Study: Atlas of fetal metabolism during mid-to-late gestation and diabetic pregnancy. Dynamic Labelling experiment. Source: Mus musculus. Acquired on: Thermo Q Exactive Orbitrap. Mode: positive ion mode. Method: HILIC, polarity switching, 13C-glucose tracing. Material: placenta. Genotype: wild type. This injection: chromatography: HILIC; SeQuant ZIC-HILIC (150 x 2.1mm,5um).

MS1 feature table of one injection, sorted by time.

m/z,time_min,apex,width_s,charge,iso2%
281.0289,8.78,9.5e3,13,-,-
234.0664,8.78,6.2e3,27,-,-
194.0977,8.78,5.3e3,20,-,-
124.0755,8.78,5.1e3,57,-,-
730.2343,8.84,4.3e4,30,1,-
198.0269,8.84,3.2e4,20,-,-
262.1498,8.84,3.1e4,17,-,-
145.0491,8.84,3.0e4,43,-,-
285.1198,8.84,2.0e4,33,-,-
505.1741,8.84,1.5e4,23,-,-
163.0595,8.84,1.3e4,30,-,-
181.0077,8.84,1.2e4,33,-,-
252.9918,8.84,1.1e4,17,-,-
171.0047,8.84,1.0e4,20,-,-
116.1433,8.84,1.0e4,20,-,-
335.0098,8.84,7.2e3,16,-,-
97.0285,8.89,7.3e4,13,-,-
487.1635,8.89,4.8e4,26,1,-
543.1298,8.89,3.6e4,23,-,-
567.0596,8.89,3.4e4,20,-,-
274.9701,8.89,3.0e4,17,-,-
590.1062,8.89,2.7e4,20,-,-
706.3658,8.89,2.5e4,31,-,-
823.4247,8.89,1.9e4,20,3,-
292.9809,8.89,1.9e4,20,-,-
303.0461,8.89,1.8e4,27,-,-
587.0961,8.89,1.5e4,20,-,-
730.9812,8.89,1.2e4,17,-,-
626.9976,8.89,1.2e4,20,-,-
219.1333,8.89,1.2e4,40,-,-
592.0517,8.89,1.0e4,17,-,-
617.0439,8.89,1.0e4,17,-,-
227.0652,8.89,7.8e3,17,-,-
752.9627,8.89,7.2e3,13,-,-
342.1378,8.89,6.9e3,13,-,-
258.2782,8.89,5.3e3,53,-,-
141.0653,8.89,4.4e3,30,-,-
199.0319,8.95,6.5e4,24,-,-
611.0233,8.95,6.2e4,20,1,-
134.0444,8.95,6.2e4,24,-,-
595.0616,8.95,1.7e4,20,-,-
738.2425,8.95,1.6e4,20,-,-
177.0500,8.95,1.5e4,17,-,-
307.0316,8.95,1.5e4,24,-,-
290.1698,8.95,1.3e4,13,-,-
218.1243,8.95,1.1e4,13,-,-
404.0936,8.95,1.1e4,13,-,-
605.0160,8.95,1.0e4,17,-,-
705.7926,8.95,9.1e3,31,-,-
97.0247,8.95,5.3e3,17,-,-
117.0909,8.95,4.0e3,44,-,-
617.9458,9.01,6.0e4,24,-,-
449.0751,9.01,5.7e4,20,1,-
618.0709,9.01,4.3e4,27,-,-
617.8204,9.01,3.9e4,34,2,-
706.0797,9.01,3.4e4,34,-,-
102.1278,9.01,2.9e4,27,-,-
705.9368,9.01,2.1e4,27,-,-
261.1544,9.01,1.8e4,14,-,-
823.5916,9.01,1.7e4,20,2,-
633.0048,9.01,1.7e4,20,-,-
201.0978,9.01,1.7e4,14,-,-
988.3112,9.01,1.6e4,27,-,-
987.9092,9.01,1.4e4,20,-,-
471.0569,9.01,1.3e4,14,-,-
706.6528,9.01,1.2e4,24,-,-
465.0489,9.01,1.1e4,17,-,-
284.8875,9.01,1.0e4,67,-,-
319.1600,9.01,8.4e3,24,-,-
988.7101,9.01,7.2e3,31,-,-
140.1066,9.01,5.3e3,17,-,-
156.0262,9.01,4.6e3,17,-,-
614.0335,9.01,4.4e3,13,-,-
306.8696,9.01,4.1e3,14,-,-
386.0453,9.06,6.8e4,21,1,-
618.1960,9.06,4.0e4,24,-,-
706.2226,9.06,2.9e4,27,-,-
617.6950,9.06,2.2e4,24,-,-
538.0808,9.06,1.9e4,17,-,-
706.5090,9.06,1.6e4,24,-,-
464.2330,9.06,1.4e4,17,-,-
988.5112,9.06,1.3e4,24,-,-
618.4470,9.06,1.2e4,27,-,-
823.9270,9.06,1.1e4,27,-,-
289.1606,9.12,2.6e4,17,-,-
492.2390,9.12,1.8e4,17,-,-
988.1101,9.12,1.5e4,31,-,-
402.0195,9.12,6.4e3,14,-,-
506.0034,9.12,4.4e3,14,-,-
127.0387,9.18,8.6e4,24,-,-
98.9843,9.18,7.4e4,24,-,-
225.0149,9.18,6.8e4,21,1,-
243.0730,9.18,5.4e4,31,-,-
207.0047,9.18,3.5e4,21,-,-
304.9995,9.18,3.4e4,24,-,-
133.0587,9.18,2.0e4,17,-,-
145.0967,9.18,1.9e4,31,-,-
408.0274,9.18,1.7e4,17,-,-
289.0377,9.18,1.6e4,17,-,-
231.0350,9.18,1.4e4,17,-,-
140.0103,9.18,1.2e4,17,-,-
265.0550,9.18,1.2e4,38,-,-
326.9814,9.18,8.6e3,31,-,-
424.9576,9.18,7.8e3,17,-,-
213.0245,9.18,7.5e3,14,-,-
315.0784,9.24,6.0e4,17,-,-
278.0626,9.24,1.1e4,17,-,-
298.9915,9.24,8.1e3,17,-,-
334.1229,9.24,8.0e3,14,-,-
112.0754,9.24,7.2e3,58,-,-
291.1540,9.30,2.8e4,17,-,-
318.1757,9.30,2.5e4,17,-,-
595.9313,9.30,2.3e4,17,-,-
681.0662,9.30,1.9e4,27,-,-
681.2087,9.30,1.8e4,27,-,-
375.1128,9.30,1.5e4,17,-,-
680.9226,9.30,1.3e4,24,-,-
596.1843,9.30,1.2e4,21,-,-
794.4075,9.30,1.1e4,28,-,-
953.0914,9.30,1.1e4,24,-,-
295.1488,9.30,1.0e4,14,-,-
545.9564,9.30,1.0e4,17,-,-
794.2420,9.30,9.1e3,14,3,-
333.0567,9.30,7.9e3,17,-,-
952.8890,9.30,6.9e3,31,-,-
122.0599,9.30,4.7e3,41,-,-
144.1379,9.30,4.1e3,38,-,-
135.0801,9.30,3.7e3,24,-,-
309.1643,9.35,8.2e4,17,-,-
551.9645,9.35,6.9e4,17,1,-
337.1703,9.35,6.8e4,14,1,-
426.9894,9.35,5.8e4,44,-,-
262.1385,9.35,4.1e4,17,-,-
315.1845,9.35,3.0e4,17,-,-
448.9712,9.35,2.5e4,20,-,-
573.9464,9.35,2.3e4,20,-,-
343.1903,9.35,2.2e4,17,-,-
299.0838,9.35,1.4e4,17,-,-
596.0589,9.35,1.2e4,34,-,-
671.9226,9.35,1.2e4,17,-,-
172.0962,9.35,1.1e4,248,-,-
297.1740,9.35,1.0e4,14,-,-
681.3522,9.35,9.4e3,31,-,-
470.9534,9.35,9.1e3,17,-,-
176.0370,9.35,9.1e3,13,-,-
143.1175,9.35,8.3e3,37,-,-
169.1331,9.35,4.0e3,44,-,-
215.1633,9.35,3.9e3,37,-,-
290.1446,9.41,6.6e4,13,-,-
192.0496,9.41,5.4e4,20,-,-
487.1636,9.41,2.3e4,24,1,-
263.0862,9.41,1.9e4,17,-,-
290.0971,9.41,9.8e3,17,-,-
681.4950,9.41,9.8e3,24,-,-
592.9323,9.41,9.3e3,20,-,-
596.3100,9.41,7.9e3,27,-,-
163.0595,9.41,7.3e3,17,-,-
174.0393,9.41,7.2e3,14,-,-
317.2170,9.41,6.4e3,13,-,-
677.6348,9.41,5.2e3,14,-,-
713.0729,9.41,4.3e3,14,-,-
827.9188,9.47,7.9e4,27,3,-
993.3030,9.47,5.9e4,24,1,-
667.2260,9.47,5.4e4,24,1,8
325.1115,9.47,4.0e4,24,1,-
649.2160,9.47,2.4e4,27,1,-
705.1821,9.47,1.4e4,20,-,-
832.0828,9.47,1.3e4,31,-,-
711.1887,9.47,1.2e4,20,-,-
342.1380,9.47,1.0e4,24,-,-
998.0977,9.47,9.7e3,17,-,-
998.3013,9.47,8.5e3,14,-,-
78.8806,9.47,7.1e3,17,-,-
666.2420,9.47,6.3e3,14,-,-
175.1185,9.47,4.2e3,17,-,-
193.0942,9.52,7.9e4,20,-,-
993.5031,9.52,7.7e4,27,1,-
164.9295,9.52,7.6e4,74,-,-
621.1907,9.52,7.0e4,31,2,-
993.7036,9.52,6.9e4,24,-,-
744.0793,9.52,6.8e4,17,1,-
621.5669,9.52,6.7e4,27,-,-
304.1602,9.52,6.4e4,17,-,-
709.6454,9.52,5.7e4,30,1,-
993.9037,9.52,5.1e4,27,-,-
710.5043,9.52,5.0e4,27,-,-
236.0719,9.52,4.7e4,138,-,-
144.9270,9.52,4.5e4,51,-,-
209.0681,9.52,4.0e4,20,-,-
994.1047,9.52,3.4e4,24,-,-
186.9114,9.52,3.2e4,51,-,-
621.8175,9.52,3.0e4,20,-,-
621.0656,9.52,3.0e4,27,-,-
827.7523,9.52,2.5e4,34,-,-
234.9168,9.52,2.2e4,31,-,-
993.1015,9.52,2.1e4,27,-,-
831.7498,9.52,2.1e4,20,-,-
156.9480,9.52,1.6e4,17,-,-
226.9034,9.52,1.5e4,44,-,-
372.5433,9.52,1.4e4,17,-,-
